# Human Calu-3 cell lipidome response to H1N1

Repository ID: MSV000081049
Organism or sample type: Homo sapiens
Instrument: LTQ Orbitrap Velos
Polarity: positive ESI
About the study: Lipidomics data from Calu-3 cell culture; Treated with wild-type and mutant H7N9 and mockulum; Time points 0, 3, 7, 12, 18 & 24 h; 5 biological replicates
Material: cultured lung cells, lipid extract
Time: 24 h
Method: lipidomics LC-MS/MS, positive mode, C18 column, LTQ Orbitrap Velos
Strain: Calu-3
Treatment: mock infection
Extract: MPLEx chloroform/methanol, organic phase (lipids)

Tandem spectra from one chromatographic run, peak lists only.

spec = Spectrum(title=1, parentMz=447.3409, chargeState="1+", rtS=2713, msms={99.0990: 702, 141.0469: 7041, 148.9924: 557, 167.0335: 870, 289.0827: 5913, 307.1482: 10000})

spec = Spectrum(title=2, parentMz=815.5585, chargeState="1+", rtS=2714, msms={184.0765: 4030, 533.4888: 2554, 597.4651: 2591, 608.9973: 3113, 632.4512: 1710, 674.8281: 3304, 691.6641: 2694, 728.3584: 2280, 729.4680: 2223, 741.5508: 1749, 771.4292: 2841, 789.3190: 2040, 797.5955: 10000, 798.7100: 6430})

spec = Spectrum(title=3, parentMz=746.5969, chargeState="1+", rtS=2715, msms={184.0584: 10000, 364.2901: 6660, 383.2962: 1713, 504.3800: 528, 544.4820: 435, 547.5211: 720, 563.5172: 435, 605.5725: 1130, 608.9324: 398, 644.3361: 601, 687.4531: 611, 719.2856: 1921, 728.6829: 1865, 729.6769: 649})

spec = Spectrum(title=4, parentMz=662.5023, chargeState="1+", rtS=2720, msms={184.0693: 10000, 263.2877: 718, 265.2492: 1545, 269.2803: 1240, 387.8935: 765, 398.1207: 790, 453.4775: 697, 457.5466: 734, 479.5319: 1002, 538.3680: 748, 550.6700: 1464, 588.7805: 964, 645.4926: 792, 648.0411: 2035})

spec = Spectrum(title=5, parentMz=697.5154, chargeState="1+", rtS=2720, msms={102.0903: 232, 146.9799: 1627, 474.4607: 281, 492.4717: 294, 514.4526: 10000, 638.4441: 4287, 697.5148: 257})

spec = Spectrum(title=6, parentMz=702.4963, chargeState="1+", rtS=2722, msms={146.9620: 1093, 184.0305: 10000, 194.8914: 1420, 423.5215: 1421, 454.3799: 1201, 484.1766: 1970, 485.2874: 1906, 525.3277: 1726, 540.5910: 5767, 548.6681: 1154, 616.4747: 1234, 639.8252: 1069, 642.5338: 1083, 643.1686: 1813})

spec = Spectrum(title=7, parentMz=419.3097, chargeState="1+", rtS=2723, msms={109.0998: 371, 149.0215: 10000, 239.0605: 289, 279.9736: 301, 286.1466: 303})

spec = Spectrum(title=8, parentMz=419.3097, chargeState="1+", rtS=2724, msms={85.0523: 648, 127.0589: 4946, 141.0639: 292, 148.9441: 1288, 201.0838: 418, 221.1695: 396, 261.1047: 240, 265.1758: 415, 275.0915: 10000, 293.1508: 3726, 383.3729: 356, 384.1423: 274, 401.2475: 2145, 402.3696: 790})

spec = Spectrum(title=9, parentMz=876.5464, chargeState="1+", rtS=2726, msms={377.4033: 2520, 394.1079: 3660, 399.3665: 3589, 501.9419: 3950, 577.5056: 2808, 616.6406: 5283, 639.5280: 2795, 691.6455: 6514, 803.3151: 5127, 807.8187: 2573, 827.4192: 3208, 845.6449: 4958, 858.7216: 7661, 863.4912: 10000})

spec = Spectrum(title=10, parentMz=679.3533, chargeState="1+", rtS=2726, msms={184.0707: 10000, 185.0743: 3257, 186.0751: 3257, 187.0788: 622, 557.8325: 213})

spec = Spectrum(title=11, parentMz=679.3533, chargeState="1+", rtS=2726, msms={183.9941: 10000, 184.9926: 5249, 186.0086: 3867, 186.9809: 796, 537.2272: 913, 620.7522: 281, 621.4135: 1455, 659.7394: 256, 660.5339: 1006, 661.5117: 3289, 662.4830: 2690})

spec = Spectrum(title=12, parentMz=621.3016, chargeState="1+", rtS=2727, msms={215.1401: 3345, 223.0489: 4701, 225.0644: 2154, 229.0958: 1672, 239.0801: 2130, 271.2021: 6967, 279.1110: 5219, 335.1723: 3270, 337.1893: 1447, 377.0861: 1466, 415.1744: 4312, 433.1484: 10000, 453.1166: 4230, 509.1783: 8182})

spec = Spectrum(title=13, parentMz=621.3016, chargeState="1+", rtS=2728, msms={215.1514: 401, 223.1234: 308, 241.2960: 565, 271.1641: 1661, 279.1502: 367, 335.1564: 2160, 377.1189: 1385, 415.3539: 1175, 433.1588: 4129, 453.2569: 472, 479.2212: 325, 509.2903: 4996, 565.3426: 10000, 566.8194: 450})

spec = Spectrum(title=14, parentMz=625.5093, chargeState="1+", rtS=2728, msms={91.0531: 6030, 93.0688: 6299, 95.0844: 10000, 97.1000: 2883, 105.0686: 4995, 107.0842: 4119, 109.0999: 5898, 117.0684: 3010, 119.0841: 5845, 121.0996: 5410, 131.0839: 3845, 133.0996: 3923, 135.1149: 2915, 339.2844: 3660})

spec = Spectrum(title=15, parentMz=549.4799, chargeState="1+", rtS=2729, msms={93.0687: 574, 95.0844: 4553, 97.1001: 2155, 109.0999: 3137, 111.1156: 971, 121.0996: 2625, 123.1153: 1996, 135.1151: 2612, 137.1307: 1418, 149.1304: 1198, 219.2081: 880, 237.2181: 1442, 239.2333: 891, 549.4804: 10000})

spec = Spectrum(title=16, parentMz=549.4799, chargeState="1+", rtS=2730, msms={123.1535: 1304, 135.1080: 1647, 163.2118: 956, 219.2103: 2029, 237.1934: 9378, 239.1143: 7037, 247.2428: 1155, 265.2980: 2473, 293.2570: 1374, 313.3422: 10000, 341.2496: 6774, 395.3040: 1879, 475.5050: 1708, 531.4845: 4432})

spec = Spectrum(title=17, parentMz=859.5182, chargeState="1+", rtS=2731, msms={184.1241: 770, 283.0388: 2133, 283.9855: 544, 285.0081: 510, 313.2303: 461, 343.3307: 758, 577.6145: 789, 597.6752: 279, 599.5645: 10000, 840.9780: 230, 841.6952: 661})

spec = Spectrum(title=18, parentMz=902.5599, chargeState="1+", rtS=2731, msms={106.8864: 336, 141.0688: 269, 184.0707: 1262, 234.2502: 280, 252.3115: 256, 252.3197: 255, 286.9867: 10000, 304.9984: 785, 310.8747: 260, 343.8026: 257, 516.1600: 273, 575.4781: 368, 620.8182: 288})

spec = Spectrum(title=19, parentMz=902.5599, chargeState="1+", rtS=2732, msms={287.0383: 10000, 313.2977: 839, 509.3683: 545, 602.7342: 624, 603.6335: 773, 606.3138: 559, 622.3852: 600, 639.6484: 1484, 714.7195: 541, 800.1359: 884, 842.9296: 1230, 884.1017: 670, 884.7417: 1285, 885.6425: 2639})

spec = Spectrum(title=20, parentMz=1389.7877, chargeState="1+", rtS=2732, msms={529.9917: 3708, 649.7175: 3889, 675.7000: 2939, 728.6069: 4080, 744.4471: 2749, 753.7169: 3442, 798.1921: 3313, 872.8923: 5459, 956.6791: 10000, 991.8816: 5229, 995.7484: 3127, 1086.8159: 3525, 1332.3428: 4685, 1336.0696: 7046})

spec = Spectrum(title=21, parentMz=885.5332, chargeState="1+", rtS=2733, msms={95.0847: 323, 109.0997: 275, 124.9984: 312, 184.0708: 10000, 185.0742: 799, 283.0154: 676, 285.0198: 506, 287.2301: 240, 313.2479: 385, 313.2708: 342, 339.2871: 389, 365.0946: 307, 369.2754: 580, 625.5076: 899})

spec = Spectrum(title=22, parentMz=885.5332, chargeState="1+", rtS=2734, msms={184.0223: 372, 283.0284: 311, 313.3025: 390, 339.2596: 519, 343.2531: 307, 369.3077: 558, 622.2381: 276, 623.6481: 424, 624.6278: 638, 625.5753: 10000, 626.4053: 487, 731.5858: 721, 867.5428: 1484, 868.5557: 260})

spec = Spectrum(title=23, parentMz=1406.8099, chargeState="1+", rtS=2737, msms={551.0355: 3662, 696.2468: 1989, 706.9728: 1838, 733.6980: 5156, 756.8867: 2864, 823.4187: 10000, 929.4855: 3259, 1056.6887: 1942, 1105.3315: 6445, 1160.0928: 2394, 1276.1631: 6519, 1333.1725: 3757, 1357.0647: 1953, 1387.6067: 3472})

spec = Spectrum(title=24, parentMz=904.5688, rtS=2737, msms={153.0831: 285, 183.1490: 282, 184.0706: 1699, 186.1968: 313, 286.9865: 10000, 287.9896: 1833, 307.9878: 269, 313.2718: 586, 379.2444: 489, 503.2052: 296, 599.4965: 1476, 680.1198: 297, 835.9585: 309})

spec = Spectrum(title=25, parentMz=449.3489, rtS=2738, msms={99.0196: 2153, 141.0861: 9189, 142.1039: 7681, 143.1895: 1104, 289.1347: 2620, 290.1787: 6978, 291.2036: 6187, 307.2317: 2642, 308.1995: 5898, 309.1275: 10000, 389.2154: 821, 393.1527: 4060, 431.3918: 5068, 432.3559: 1371})

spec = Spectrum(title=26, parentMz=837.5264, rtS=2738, msms={145.9052: 445, 153.8732: 514, 157.9999: 433, 184.0708: 10000, 185.0744: 1346, 258.9222: 482, 312.1043: 486, 450.0753: 436, 455.7072: 509, 463.9745: 468, 569.4794: 530, 705.8183: 491, 778.5939: 736, 812.4935: 502})

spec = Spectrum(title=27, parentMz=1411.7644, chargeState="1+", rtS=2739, msms={208.0558: 205, 388.1167: 2832, 550.1667: 2118, 696.2209: 234, 884.5959: 6333, 885.5970: 288, 892.2813: 211, 900.5923: 243, 1046.6461: 3745, 1047.6429: 203, 1249.7291: 223, 1265.7180: 482, 1411.7737: 10000})

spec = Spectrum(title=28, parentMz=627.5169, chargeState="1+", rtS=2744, msms={171.0145: 329, 189.2264: 333, 201.0699: 412, 203.1219: 429, 241.1290: 453, 270.1890: 636, 271.2812: 494, 339.3239: 6523, 340.2744: 10000, 341.2986: 6499, 343.2830: 970, 344.2678: 322, 370.3998: 327, 411.2886: 372})

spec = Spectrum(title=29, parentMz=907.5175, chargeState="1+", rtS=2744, msms={203.0499: 247, 265.0048: 420, 283.0153: 10000, 339.2850: 802, 441.2320: 210, 625.5104: 1042, 647.4921: 1433, 665.5025: 217})

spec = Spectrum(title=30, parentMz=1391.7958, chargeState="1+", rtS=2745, msms={463.3868: 3220, 625.3540: 3269, 748.8787: 2959, 794.0045: 6489, 1025.8749: 2629, 1139.3048: 2347, 1203.7021: 5127, 1208.4263: 2393, 1255.6395: 2421, 1323.9825: 3572, 1330.6464: 2771, 1348.0563: 3770, 1359.9712: 2637, 1374.6340: 10000})

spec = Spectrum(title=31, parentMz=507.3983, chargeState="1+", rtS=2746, msms={225.0013: 881, 253.0287: 1086, 395.1514: 1033, 413.3371: 1261, 433.2058: 1188, 447.3292: 5503, 449.2161: 1620, 451.3490: 1334, 457.4845: 1028, 471.4543: 1754, 476.4248: 1014, 489.4838: 10000, 490.4494: 1212, 498.1955: 1327})

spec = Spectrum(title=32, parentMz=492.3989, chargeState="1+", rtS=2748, msms={184.0788: 754, 264.2411: 456, 307.2548: 661, 333.2935: 475, 358.1255: 469, 405.3586: 520, 434.3196: 803, 447.4086: 2558, 450.3565: 500, 457.4408: 506, 474.3553: 10000, 475.3819: 975, 477.5153: 582, 483.1251: 1890})

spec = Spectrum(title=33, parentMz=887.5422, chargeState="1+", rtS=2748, msms={117.8658: 476, 158.8231: 419, 171.1017: 501, 184.0708: 10000, 185.0747: 1305, 215.8737: 426, 259.2011: 439, 367.0067: 418, 394.8008: 417, 402.9034: 466, 407.0785: 407, 451.0608: 446, 627.5148: 1140})

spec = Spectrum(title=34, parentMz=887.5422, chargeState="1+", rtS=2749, msms={184.0720: 628, 340.3013: 464, 395.3400: 414, 597.4531: 355, 625.4298: 2390, 626.4569: 1566, 627.5688: 10000, 740.2917: 362, 801.7648: 430, 827.4379: 359, 828.6302: 352, 829.5369: 430, 869.6404: 2554, 870.6801: 500})

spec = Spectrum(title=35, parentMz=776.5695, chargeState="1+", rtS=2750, msms={183.9904: 3523, 504.4283: 3799, 522.3511: 10000, 523.3767: 200, 591.6699: 218, 758.6232: 1604, 759.5769: 336})

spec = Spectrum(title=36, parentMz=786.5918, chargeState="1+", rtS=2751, msms={184.0289: 10000, 185.1270: 296, 446.4181: 220, 448.3357: 206, 460.3387: 295, 520.4911: 331, 522.4702: 831, 645.6145: 970, 726.3014: 291, 727.5234: 749, 728.7180: 227, 730.5703: 336, 750.3386: 223, 768.6564: 3896})

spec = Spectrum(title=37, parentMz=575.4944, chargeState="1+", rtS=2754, msms={93.0690: 1348, 95.0845: 6885, 97.1002: 2195, 107.0844: 1459, 109.1000: 4595, 111.1157: 1326, 121.0998: 3186, 123.1155: 2832, 135.1151: 2991, 137.1307: 1102, 149.1307: 1372, 237.2184: 1138, 265.2491: 1211, 575.4965: 10000})

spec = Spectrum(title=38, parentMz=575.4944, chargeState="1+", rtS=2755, msms={135.0672: 963, 219.1429: 811, 237.1473: 2064, 239.1633: 1148, 245.2028: 1017, 247.1593: 831, 263.1612: 1740, 265.2380: 3467, 313.2894: 1049, 319.2391: 3064, 321.2450: 1351, 339.3344: 3054, 501.5710: 1621, 575.4940: 10000})

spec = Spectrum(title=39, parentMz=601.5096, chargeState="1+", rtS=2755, msms={93.0689: 1797, 95.0845: 7344, 97.1001: 2301, 107.0843: 1549, 109.1000: 4834, 121.0998: 2739, 123.1154: 2505, 135.1152: 2585, 137.1307: 1122, 149.1306: 1726, 163.1461: 1041, 263.2337: 1843, 265.2493: 2045, 601.5115: 10000})

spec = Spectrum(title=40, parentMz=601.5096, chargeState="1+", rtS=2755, msms={135.0264: 1597, 163.1509: 2052, 175.1482: 1578, 189.1360: 1550, 245.2941: 1514, 247.2777: 2028, 263.1943: 7757, 265.1939: 9893, 314.2737: 2232, 315.3366: 1598, 319.2302: 10000, 321.2480: 4012, 527.5449: 4138, 583.6160: 1851})

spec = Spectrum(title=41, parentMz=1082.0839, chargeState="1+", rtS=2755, msms={417.9381: 2644, 601.1849: 2866, 631.4495: 2632, 697.2531: 2162, 801.3367: 3131, 808.8632: 5156, 821.4535: 2578, 867.2015: 4362, 915.0592: 1909, 1010.4901: 2279, 1022.6230: 3871, 1055.5870: 3502, 1064.1167: 4738, 1065.0897: 10000})

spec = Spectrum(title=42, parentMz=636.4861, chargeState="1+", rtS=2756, msms={184.0117: 8525, 276.2249: 517, 309.1092: 465, 317.3333: 401, 352.0211: 390, 437.6518: 251, 443.1324: 450, 459.0479: 234, 512.5294: 817, 525.4171: 1066, 543.8625: 266, 544.6671: 270, 581.3815: 10000, 618.4233: 703})

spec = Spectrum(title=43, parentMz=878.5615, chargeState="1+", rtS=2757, msms={183.9061: 2164, 213.9371: 2190, 264.0947: 2075, 286.9194: 1721, 287.7365: 1821, 295.0237: 1730, 521.2688: 2976, 573.4550: 2457, 655.3945: 2854, 796.6014: 4011, 803.4241: 3682, 819.7748: 10000, 829.6407: 3030, 861.7330: 3000})

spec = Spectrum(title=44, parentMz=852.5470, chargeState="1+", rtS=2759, msms={184.0621: 1945, 221.8063: 1365, 396.2094: 1608, 410.3108: 1212, 525.5431: 1174, 570.4608: 1154, 634.2921: 1328, 686.5443: 1641, 738.8518: 1217, 765.5704: 2925, 793.6915: 2979, 794.3757: 2214, 834.7040: 10000, 835.9027: 2487})

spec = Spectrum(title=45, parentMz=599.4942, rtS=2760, msms={91.0532: 1602, 93.0688: 1099, 95.0844: 3274, 105.0685: 1067, 107.0842: 1028, 109.0999: 1837, 119.0840: 1804, 121.0997: 1234, 123.1153: 1037, 133.0995: 1686, 203.1765: 1741, 239.2344: 1147, 313.2697: 10000, 599.4945: 7871})

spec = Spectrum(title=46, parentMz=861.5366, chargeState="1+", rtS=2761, msms={523.1619: 3362, 537.3867: 10000, 601.5286: 6724, 616.9286: 7183, 633.2261: 3389, 675.4330: 3737, 678.5131: 3696, 705.7189: 3856, 801.7799: 4544, 802.7887: 8332, 819.3602: 4205, 832.1704: 3446, 834.7625: 3446, 843.7595: 9917})

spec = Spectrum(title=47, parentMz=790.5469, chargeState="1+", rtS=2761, msms={183.9961: 4505, 523.6742: 1265, 533.4174: 1383, 536.8809: 1482, 552.3180: 1391, 591.2399: 2193, 596.2797: 1819, 607.6156: 1480, 649.7511: 2184, 712.5485: 1334, 728.4491: 1835, 730.9983: 2390, 747.7487: 1611, 772.6455: 10000})

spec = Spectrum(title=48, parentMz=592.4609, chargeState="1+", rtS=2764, msms={104.1059: 10000, 124.9984: 476, 184.0710: 2350, 592.4620: 2225})

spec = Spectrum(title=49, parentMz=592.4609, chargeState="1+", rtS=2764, msms={184.1642: 1722, 280.2093: 3218, 364.3631: 2357, 498.3004: 1531, 504.7257: 1963, 505.7095: 1324, 528.5494: 1418, 532.4998: 3694, 533.5280: 3085, 545.2237: 1541, 548.5258: 1216, 574.5563: 10000, 575.4698: 7588, 583.7585: 2454})

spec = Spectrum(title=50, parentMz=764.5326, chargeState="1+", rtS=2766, msms={184.0299: 5166, 185.0398: 640, 401.2894: 794, 497.5088: 555, 526.4547: 547, 575.5711: 1792, 579.3662: 1375, 623.5236: 2478, 721.6072: 653, 729.5371: 497, 745.8687: 822, 746.6232: 10000, 747.5441: 982, 764.5327: 789})

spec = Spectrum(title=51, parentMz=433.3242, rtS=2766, msms={98.9831: 10000, 149.0217: 604, 208.9504: 1647, 210.9472: 2255, 320.9144: 268, 322.9130: 255})

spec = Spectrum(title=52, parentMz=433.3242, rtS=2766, msms={127.1666: 304, 148.9846: 426, 208.8773: 664, 210.9625: 1088, 275.2082: 742, 289.1824: 676, 319.0196: 1260, 320.0162: 263, 320.9088: 10000, 322.0789: 460, 322.8985: 7544, 323.9585: 276, 415.3974: 477, 416.2565: 268})

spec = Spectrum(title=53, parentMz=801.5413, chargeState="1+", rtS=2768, msms={184.0840: 7524, 184.9458: 1841, 219.1758: 1571, 444.3669: 1918, 616.6434: 1339, 703.7162: 1318, 721.5112: 1230, 735.3997: 1887, 742.4777: 3667, 751.4473: 1335, 783.4329: 10000, 784.0568: 1392, 784.6989: 1267, 792.1525: 1750})

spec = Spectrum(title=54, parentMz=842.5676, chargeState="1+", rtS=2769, msms={256.1538: 516, 262.2724: 6592, 280.1974: 495, 500.5476: 10000, 502.4635: 1934, 518.5397: 6963, 560.6288: 922, 622.5784: 815, 662.4634: 487, 680.5398: 7363, 701.8500: 606, 779.3071: 748, 824.6973: 1692, 825.4342: 439})

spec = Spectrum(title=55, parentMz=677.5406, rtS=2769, msms={184.0710: 10000, 185.0745: 2903, 186.0751: 1200})

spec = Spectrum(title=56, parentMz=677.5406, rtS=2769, msms={184.0332: 10000, 185.0545: 1725, 219.9213: 679, 304.1059: 610, 315.6673: 602, 420.4235: 1016, 431.4105: 754, 545.4785: 723, 563.0886: 688, 569.7228: 1766, 580.7645: 850, 598.9252: 1035, 658.2699: 998, 659.4903: 3750})

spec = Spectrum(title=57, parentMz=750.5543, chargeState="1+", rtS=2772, msms={184.0590: 4263, 273.1110: 783, 364.2520: 1045, 479.4501: 1307, 496.3615: 6821, 497.3712: 10000, 579.4483: 692, 609.5160: 1586, 653.5186: 776, 691.2672: 869, 692.5525: 4258, 729.7202: 968, 732.9860: 1796, 733.6764: 1954})

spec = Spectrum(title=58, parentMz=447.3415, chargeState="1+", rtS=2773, msms={85.0864: 1528, 99.0683: 1256, 141.0352: 8760, 149.0249: 417, 288.0064: 384, 289.1140: 10000, 307.1187: 6094})

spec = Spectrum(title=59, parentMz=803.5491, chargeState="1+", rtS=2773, msms={183.9750: 2468, 204.1647: 760, 219.0805: 7754, 220.0446: 7051, 221.0813: 1313, 561.1846: 652, 618.5220: 762, 674.4950: 567, 729.7671: 528, 730.5732: 1394, 760.7006: 501, 784.3591: 569, 785.5255: 3762, 786.4883: 10000})

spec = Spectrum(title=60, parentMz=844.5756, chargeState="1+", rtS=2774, msms={128.0127: 555, 184.0709: 10000, 194.9995: 1556, 196.0148: 513, 262.2486: 1886, 263.2540: 1588, 292.2462: 552, 331.2197: 508, 365.4515: 534, 414.9076: 533, 457.6837: 565, 458.7818: 659, 713.8035: 594, 793.9410: 581})

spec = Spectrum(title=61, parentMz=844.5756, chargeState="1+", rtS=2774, msms={184.0673: 1986, 263.2625: 610, 518.5881: 635, 520.7465: 1715, 599.2936: 975, 659.7502: 10000, 672.5690: 3862, 682.7192: 1913, 732.4895: 1530, 784.9226: 692, 785.6796: 650, 788.5386: 6538, 808.7021: 821, 826.6691: 3804})

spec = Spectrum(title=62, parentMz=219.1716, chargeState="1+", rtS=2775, msms={78.9820: 1167, 87.0836: 638, 92.9448: 603, 101.1063: 550, 145.0764: 2281, 165.8281: 363, 187.1776: 963, 201.0890: 3247, 203.0971: 10000})

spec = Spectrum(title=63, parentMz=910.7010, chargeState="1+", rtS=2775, msms={184.0711: 4626, 264.9991: 391, 283.0155: 10000, 284.0186: 3867, 285.0201: 5400, 286.0231: 665, 339.2852: 652, 340.2888: 744, 341.2897: 368, 429.8557: 335, 628.5240: 770, 648.4935: 566, 649.4987: 545, 650.5020: 1359})

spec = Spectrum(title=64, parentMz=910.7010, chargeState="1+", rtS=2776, msms={282.9814: 2173, 284.0594: 783, 285.0039: 1177, 628.5778: 906, 647.5640: 834, 648.5555: 4312, 649.5099: 4041, 650.5714: 10000, 651.7185: 364, 666.4725: 488, 668.8217: 360, 851.6167: 315, 892.7317: 1030, 893.7649: 396})

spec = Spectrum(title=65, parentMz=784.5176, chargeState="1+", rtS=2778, msms={184.1323: 10000, 203.2318: 3021, 334.7128: 3294, 339.3164: 2259, 484.8822: 2693, 509.5225: 5721, 599.9829: 3671, 612.6233: 4717, 649.0509: 6745, 654.6449: 2140, 688.3361: 2713, 725.7095: 6230, 750.2944: 5639, 769.3445: 4348})

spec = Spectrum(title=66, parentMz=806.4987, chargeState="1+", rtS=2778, msms={152.0050: 607, 184.0712: 657, 185.0746: 101, 219.1716: 512, 241.1535: 489, 370.1699: 2495, 588.3339: 1689, 806.4982: 10000})

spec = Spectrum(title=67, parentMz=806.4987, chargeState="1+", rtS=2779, msms={241.0979: 661, 370.1539: 5244, 588.3633: 10000, 588.9766: 441})

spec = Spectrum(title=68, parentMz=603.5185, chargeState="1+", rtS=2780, msms={93.0688: 3474, 95.0844: 10000, 96.0877: 3125, 97.1000: 2344, 107.0842: 2242, 109.0999: 5767, 110.1032: 1987, 121.0996: 4204, 122.1029: 1704, 123.1153: 2356, 133.0995: 1209, 135.1150: 3130, 136.1184: 1198, 149.1304: 1620})

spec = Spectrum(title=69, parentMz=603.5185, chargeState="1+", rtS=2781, msms={135.0382: 2461, 163.0492: 3105, 165.0772: 1936, 247.2280: 1814, 263.2444: 10000, 264.2224: 4073, 265.1985: 9077, 266.1898: 4680, 320.2898: 4851, 321.2650: 6467, 339.2964: 2198, 511.6148: 1797, 529.5519: 2254, 547.5910: 1938})

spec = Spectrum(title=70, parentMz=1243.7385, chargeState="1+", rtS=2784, msms={499.5138: 9327, 647.5810: 8983, 674.8682: 4920, 681.3689: 5333, 750.1377: 5050, 838.8669: 5115, 856.1902: 8020, 919.3195: 6869, 1024.5543: 7638, 1081.8313: 8310, 1153.6073: 7779, 1155.1257: 6361, 1159.2725: 5394, 1225.7749: 10000})

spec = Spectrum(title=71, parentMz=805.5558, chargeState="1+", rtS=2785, msms={183.9620: 833, 241.1200: 839, 370.1096: 5786, 588.3348: 10000, 787.6351: 365})

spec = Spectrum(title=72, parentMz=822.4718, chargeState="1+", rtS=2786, msms={234.8796: 5464, 300.1887: 4127, 381.6557: 2321, 483.3284: 2278, 517.4130: 2081, 566.3027: 3341, 580.2750: 3522, 622.1121: 3551, 697.9275: 4482, 707.0234: 3574, 762.7397: 6388, 790.5269: 10000, 801.7944: 3816, 805.8107: 3796})

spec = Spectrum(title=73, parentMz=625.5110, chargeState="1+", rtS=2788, msms={91.0532: 2815, 93.0687: 2285, 95.0845: 4636, 97.1001: 2084, 105.0687: 2454, 107.0843: 2024, 109.0998: 2773, 119.0841: 3479, 121.0997: 3267, 133.0994: 2656, 135.1151: 3164, 203.1768: 2391, 339.2849: 10000, 625.5103: 3926})

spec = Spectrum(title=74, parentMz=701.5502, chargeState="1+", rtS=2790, msms={184.0594: 10000, 220.2346: 238, 306.0880: 314, 484.2732: 285, 518.6194: 894, 524.4286: 278, 641.5093: 394, 642.5031: 4331, 643.5309: 709, 683.6650: 1528, 684.4575: 217, 685.6072: 216})

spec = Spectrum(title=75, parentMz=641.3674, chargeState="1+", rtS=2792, msms={283.2028: 618, 339.4121: 667, 359.0760: 552, 371.2998: 603, 447.3790: 612, 453.3768: 775, 490.9594: 530, 517.4648: 10000, 609.2084: 591, 610.4430: 441, 612.6104: 732, 620.3536: 950, 623.3821: 2507, 624.3234: 1135})

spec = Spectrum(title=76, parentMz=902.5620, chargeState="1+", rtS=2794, msms={313.9642: 4988, 353.2334: 4086, 418.3423: 4887, 560.7238: 4709, 603.7292: 4005, 635.5984: 5638, 642.4232: 6780, 699.6049: 7131, 717.7975: 4245, 741.5280: 4641, 840.5710: 4798, 842.5286: 8507, 867.1906: 7591, 885.6315: 10000})

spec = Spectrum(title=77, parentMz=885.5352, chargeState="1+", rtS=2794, msms={184.0705: 5991, 269.2231: 1003, 283.0151: 10000, 284.0189: 3374, 285.0197: 2793, 287.2326: 716, 297.1021: 493, 322.8739: 521, 339.2846: 1681, 343.2556: 923, 601.4938: 487, 603.5153: 2019, 625.5080: 3708, 704.3906: 499})

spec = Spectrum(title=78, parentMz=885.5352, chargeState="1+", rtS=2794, msms={283.0102: 2939, 283.9721: 831, 285.0488: 629, 602.5515: 1014, 603.6248: 2009, 623.5560: 592, 624.7534: 1727, 625.6440: 10000, 641.6083: 601, 643.6062: 507, 667.3711: 706, 811.7860: 423, 842.6139: 389, 867.4297: 529})

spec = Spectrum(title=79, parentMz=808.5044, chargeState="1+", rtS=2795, msms={152.0047: 638, 153.0088: 78, 184.0709: 205, 219.1714: 311, 220.1746: 243, 241.1531: 319, 242.1562: 213, 370.1693: 1036, 371.1725: 1208, 372.1747: 508, 588.3339: 154, 589.3358: 765, 590.3394: 916, 808.5037: 10000})

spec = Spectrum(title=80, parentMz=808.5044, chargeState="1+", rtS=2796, msms={184.1153: 261, 241.0736: 1070, 242.1241: 629, 370.1560: 3944, 371.1716: 4755, 372.2267: 2058, 588.3657: 2168, 589.3929: 8452, 590.3705: 10000, 749.4928: 640, 790.6437: 1189})

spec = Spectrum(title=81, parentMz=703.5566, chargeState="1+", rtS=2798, msms={184.0111: 10000, 184.9979: 2612, 185.9949: 1208, 644.4184: 427, 685.5963: 1855})

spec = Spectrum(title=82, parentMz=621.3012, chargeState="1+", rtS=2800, msms={147.1156: 340, 159.0787: 375, 215.1399: 1129, 223.0491: 1426, 243.1711: 376, 271.2018: 2218, 279.1107: 1897, 335.1728: 1377, 377.0875: 513, 433.1486: 2966, 453.1173: 1448, 509.1782: 3413, 565.2377: 423, 621.3002: 10000})

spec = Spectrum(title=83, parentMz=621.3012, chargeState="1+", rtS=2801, msms={241.1783: 696, 245.1053: 255, 271.1592: 1257, 279.1057: 329, 295.1841: 389, 335.2003: 1328, 433.2409: 2039, 434.2542: 266, 453.2032: 229, 480.4560: 285, 509.2577: 2798, 565.2646: 10000, 603.4468: 1022, 604.5332: 379})

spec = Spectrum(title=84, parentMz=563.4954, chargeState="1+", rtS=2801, msms={93.0689: 596, 95.0844: 4727, 97.1001: 2028, 109.0999: 3137, 111.1156: 1140, 121.0997: 1929, 123.1154: 1697, 135.1151: 2096, 137.1307: 992, 149.1303: 887, 151.1460: 639, 239.2335: 786, 251.2336: 1416, 563.4957: 10000})

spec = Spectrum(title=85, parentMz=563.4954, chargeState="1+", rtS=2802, msms={151.1818: 2576, 195.2501: 1577, 233.1799: 2084, 239.2089: 2626, 243.1987: 1907, 251.1834: 10000, 313.1890: 1877, 339.3113: 3946, 423.1121: 1548, 437.3622: 1431, 461.1849: 1898, 472.2709: 1354, 505.9360: 1990, 545.4763: 4478})

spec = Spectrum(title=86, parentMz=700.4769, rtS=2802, msms={95.0844: 352, 109.0998: 260, 123.1155: 204, 146.9798: 10000, 184.0707: 1299, 211.2026: 472, 413.2008: 512, 495.4338: 4470, 517.4155: 3623, 641.4066: 759, 700.4786: 207})

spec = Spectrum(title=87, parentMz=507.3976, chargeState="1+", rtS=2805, msms={179.8160: 1877, 228.2525: 2046, 229.1058: 2201, 288.9428: 2225, 304.9301: 3323, 334.1032: 2764, 341.2709: 4489, 369.7901: 7155, 379.0292: 2265, 398.4231: 2110, 409.2690: 10000, 480.0154: 1934, 489.5126: 5929, 490.7793: 3984})

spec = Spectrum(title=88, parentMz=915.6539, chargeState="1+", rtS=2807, msms={469.3175: 10000, 590.8229: 307, 596.6637: 302, 631.3716: 289, 648.7455: 298, 673.5294: 569, 714.9186: 299, 828.3788: 456, 836.6156: 305, 852.6134: 515, 855.4584: 485, 856.5071: 311, 857.6541: 354, 897.5601: 620})

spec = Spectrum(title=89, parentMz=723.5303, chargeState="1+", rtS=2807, msms={146.9799: 1614, 184.0710: 514, 500.4754: 304, 518.4861: 234, 540.4678: 10000, 664.4587: 2739})

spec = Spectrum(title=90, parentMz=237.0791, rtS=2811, msms={116.9665: 5581, 134.9768: 837, 152.9870: 201, 195.0333: 10000, 237.0798: 1277})

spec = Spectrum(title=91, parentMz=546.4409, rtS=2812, msms={227.2010: 607, 312.6831: 824, 324.3707: 550, 345.1842: 792, 397.2570: 676, 448.5370: 898, 457.3506: 541, 485.4893: 544, 503.4362: 827, 528.4476: 3259, 529.3646: 10000, 530.6479: 622, 538.1572: 595, 544.1092: 845})
